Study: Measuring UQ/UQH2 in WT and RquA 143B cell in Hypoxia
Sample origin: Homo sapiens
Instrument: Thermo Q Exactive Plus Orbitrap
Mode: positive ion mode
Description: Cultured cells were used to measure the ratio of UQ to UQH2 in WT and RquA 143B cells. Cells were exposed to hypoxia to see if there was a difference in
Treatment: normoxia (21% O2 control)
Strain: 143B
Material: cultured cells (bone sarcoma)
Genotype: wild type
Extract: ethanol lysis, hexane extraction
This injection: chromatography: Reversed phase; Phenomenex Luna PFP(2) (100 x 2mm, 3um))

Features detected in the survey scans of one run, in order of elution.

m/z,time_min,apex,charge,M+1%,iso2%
693.547,9.78,1.1e5,-,-,-
765.027,9.78,1.0e5,-,-,-
790.019,9.78,7.6e4,-,-,-
845.487,9.78,7.2e4,-,-,-
737.033,9.78,6.0e4,-,-,-
941.474,9.78,5.3e4,-,-,-
743.566,9.78,2.4e5,-,-,-
746.044,9.78,1.2e5,-,-,-
661.373,9.78,1.1e5,-,-,-
675.538,9.78,8.4e4,-,-,-
685.558,9.78,4.5e4,-,-,-
634.482,9.78,9.6e4,-,-,-
632.640,9.78,5.2e4,-,-,-
652.406,9.78,4.3e4,-,-,-
811.663,9.78,2.5e5,-,-,-
769.004,9.78,1.3e5,-,-,-
798.587,9.78,1.1e5,-,-,-
739.019,9.78,7.8e4,-,-,-
858.468,9.78,7.0e4,-,-,-
731.539,9.79,9.5e4,-,-,-
771.533,9.79,1.7e5,-,-,-
777.558,9.79,1.3e5,-,-,-
747.018,9.79,9.3e4,-,-,-
704.675,9.79,6.7e4,1,58,-
787.020,9.79,5.2e4,-,-,-
868.465,9.79,5.0e4,-,-,-
738.034,9.79,4.7e4,-,-,-
664.510,9.79,1.2e5,1,41,-
758.341,9.79,7.0e4,-,-,-
886.545,9.79,6.4e4,-,-,-
856.441,9.79,6.3e4,-,-,-
862.478,9.79,6.1e4,-,-,-
813.505,9.79,5.4e4,-,-,-
864.473,9.79,5.3e4,-,-,-
762.500,9.80,1.5e5,-,-,-
817.588,9.80,7.4e4,-,-,-
821.468,9.80,5.6e4,-,-,-
764.011,9.80,8.0e4,-,-,-
798.448,9.80,7.0e4,-,-,-
828.451,9.80,6.4e4,-,-,-
847.475,9.80,5.9e4,-,-,-
749.005,9.80,4.9e4,-,-,-
812.670,9.80,1.3e5,-,-,-
659.377,9.80,1.2e5,-,-,-
805.475,9.80,6.7e4,-,-,-
847.458,9.81,6.9e4,-,-,-
941.473,9.81,5.9e4,-,-,-
746.030,9.81,5.7e4,-,-,-
801.475,9.81,5.0e4,-,-,-
762.499,9.81,1.0e5,-,-,-
659.878,9.81,9.6e4,-,-,-
859.441,9.81,6.5e4,-,-,-
747.016,9.81,6.1e4,-,-,-
840.440,9.81,8.1e4,-,-,-
800.466,9.81,4.9e4,-,-,-
632.421,9.81,5.5e4,-,-,-
799.458,9.81,6.0e4,-,-,-
839.447,9.82,7.8e4,-,-,-
847.472,9.82,5.4e4,-,-,-
842.444,9.82,4.5e4,-,-,-
864.460,9.82,4.7e4,-,-,-
805.593,9.82,7.8e4,-,-,-
786.024,9.82,5.1e4,-,-,-
853.461,9.82,4.7e4,-,-,-
803.485,9.82,6.7e4,-,-,-
837.460,9.82,4.3e4,-,-,-
887.558,9.83,4.8e4,-,-,-
840.426,9.83,8.3e4,-,-,-
860.629,9.83,7.2e4,-,-,-
762.013,9.83,4.9e4,-,-,-
844.475,9.83,4.9e4,-,-,-
797.460,9.83,8.2e4,-,-,-
827.457,9.83,4.2e4,-,-,-
858.430,9.83,1.1e5,-,-,-
794.469,9.83,6.9e4,-,-,-
763.027,9.83,5.8e4,-,-,-
632.414,9.83,4.6e4,2,78,-
753.539,9.84,1.1e5,-,-,-
841.441,9.84,6.0e4,-,-,-
781.014,9.84,4.6e4,-,-,-
811.684,9.84,2.1e5,-,-,-
830.416,9.84,8.4e4,-,-,-
940.465,9.84,5.7e4,-,-,-
972.738,9.84,5.1e4,-,-,-
829.453,9.84,5.1e4,-,-,-
857.429,9.84,1.1e5,-,-,-
797.437,9.84,6.0e4,-,-,-
733.970,9.84,4.7e4,-,-,-
802.454,9.84,4.5e4,-,-,-
832.456,9.84,6.8e4,-,-,-
838.423,9.85,1.3e5,-,-,-
831.435,9.85,4.9e4,-,-,-
856.430,9.85,1.6e5,-,-,-
607.495,9.85,8.3e4,-,-,-
829.439,9.85,4.5e4,-,-,-
939.467,9.85,7.6e4,-,-,-
664.464,9.85,5.9e4,-,-,-
831.415,9.85,5.1e4,-,-,-
664.517,9.85,8.3e4,-,-,-
758.341,9.85,4.7e4,-,-,-
839.434,9.86,9.1e4,-,-,-
860.618,9.86,6.6e4,-,-,-
771.562,9.86,9.3e4,-,-,-
821.463,9.86,4.6e4,-,-,-
940.463,9.86,5.9e4,-,-,-
837.465,9.86,5.0e4,-,-,-
607.508,9.86,6.9e4,-,-,-
846.483,9.86,6.0e4,-,-,-
795.464,9.86,1.5e5,-,-,-
796.454,9.86,1.1e5,-,-,-
828.429,9.86,7.5e4,-,-,-
808.469,9.86,6.7e4,-,-,-
817.578,9.86,5.7e4,-,-,-
860.631,9.87,7.0e4,-,-,-
806.441,9.87,6.4e4,-,-,-
900.485,9.87,4.3e4,-,-,-
836.465,9.87,8.6e4,-,-,-
803.482,9.87,6.4e4,-,-,-
841.452,9.87,5.5e4,-,-,-
746.045,9.87,5.1e4,-,-,-
731.597,9.87,8.3e4,-,-,-
753.025,9.87,5.1e4,-,-,-
777.016,9.88,4.6e4,-,-,-
664.466,9.88,6.7e4,-,-,-
884.483,9.88,4.2e4,-,-,-
804.588,9.89,1.0e5,-,-,-
859.437,9.89,4.4e4,-,-,-
860.617,9.90,6.4e4,-,-,-
902.586,9.90,5.2e4,-,-,-
832.466,9.90,6.8e4,-,-,-
664.512,9.90,6.7e4,-,-,-
753.542,9.90,8.2e4,-,-,-
762.493,9.91,7.2e4,-,-,-
731.539,9.91,6.4e4,-,-,-
631.551,9.91,4.2e4,-,-,-
771.559,9.91,8.2e4,-,-,-
860.630,9.91,6.9e4,-,-,-
808.469,9.91,5.3e4,-,-,-
758.341,9.91,4.3e4,-,-,-
762.503,9.92,8.3e4,-,-,-
826.457,9.92,4.8e4,-,-,-
830.435,9.92,4.5e4,-,-,-
851.473,9.92,5.9e4,-,-,-
712.492,9.93,4.9e4,1,56,-
664.453,9.93,6.2e4,-,-,-
839.446,9.93,4.5e4,-,-,-
857.435,9.93,5.1e4,-,-,-
664.521,9.94,6.0e4,-,-,-
770.563,9.94,1.7e5,-,-,-
607.494,9.94,6.5e4,-,-,-
886.563,9.94,5.4e4,-,-,-
762.519,9.94,9.3e4,-,-,-
737.523,9.95,5.9e4,-,-,-
846.481,9.95,4.8e4,-,-,-
752.023,9.95,4.6e4,-,-,-
858.462,9.95,7.1e4,-,-,-
770.586,9.95,1.9e5,-,-,-
811.661,9.95,2.5e5,-,-,-
762.497,9.95,9.4e4,1,61,-
664.512,9.96,5.7e4,-,-,-
795.452,9.96,7.2e4,-,-,-
837.590,9.97,4.3e4,-,-,-
731.585,9.97,6.6e4,-,-,-
861.637,9.98,4.7e4,-,-,-
771.556,9.98,8.3e4,-,-,-
753.546,9.98,7.5e4,-,-,-
